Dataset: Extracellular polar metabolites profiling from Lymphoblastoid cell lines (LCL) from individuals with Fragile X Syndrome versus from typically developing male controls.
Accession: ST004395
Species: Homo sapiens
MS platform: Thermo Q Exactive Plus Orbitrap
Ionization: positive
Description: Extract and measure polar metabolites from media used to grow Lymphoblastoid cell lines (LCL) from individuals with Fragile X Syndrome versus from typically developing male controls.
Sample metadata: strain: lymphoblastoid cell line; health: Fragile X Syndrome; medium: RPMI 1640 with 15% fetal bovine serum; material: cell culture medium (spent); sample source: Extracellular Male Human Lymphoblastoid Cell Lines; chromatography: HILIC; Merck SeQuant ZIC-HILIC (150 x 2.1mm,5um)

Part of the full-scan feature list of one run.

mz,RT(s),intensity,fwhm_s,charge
354.205,696,4.5e4,16,-
948.325,696,3.9e4,23,-
156.082,696,3.8e4,19,-
454.154,696,3.4e4,22,-
164.070,696,2.5e4,19,-
188.107,696,2.1e4,16,-
292.102,697,3.1e5,34,1
297.019,697,1.1e5,32,-
121.028,697,8.7e4,34,-
197.044,697,4.1e4,25,-
344.085,697,3.6e4,17,-
197.093,697,3.6e4,25,-
150.027,697,2.8e4,22,-
164.107,697,2.4e4,12,-
204.087,698,1.3e5,83,-
133.061,698,4.6e4,38,-
256.081,698,4.4e4,39,-
659.238,698,4.0e4,41,-
197.056,698,3.5e4,31,-
206.190,698,2.5e4,35,-
464.211,698,2.4e4,13,-
138.055,700,1.8e5,74,-
349.130,700,6.3e4,22,-
115.095,700,5.3e4,12,-
217.053,701,7.0e4,16,-
686.200,701,3.1e4,53,-
151.039,701,2.5e4,31,-
221.074,701,1.9e4,12,-
235.051,703,6.1e4,29,-
373.002,703,3.7e4,15,-
162.076,703,3.5e4,55,-
209.153,703,2.8e4,9,-
196.060,704,4.4e4,35,-
229.009,704,3.7e4,42,-
301.023,704,3.1e4,9,-
123.080,704,2.6e4,64,-
142.052,704,2.3e4,7,-
185.128,706,2.5e4,9,-
297.007,707,4.3e4,25,-
130.163,707,2.5e4,41,-
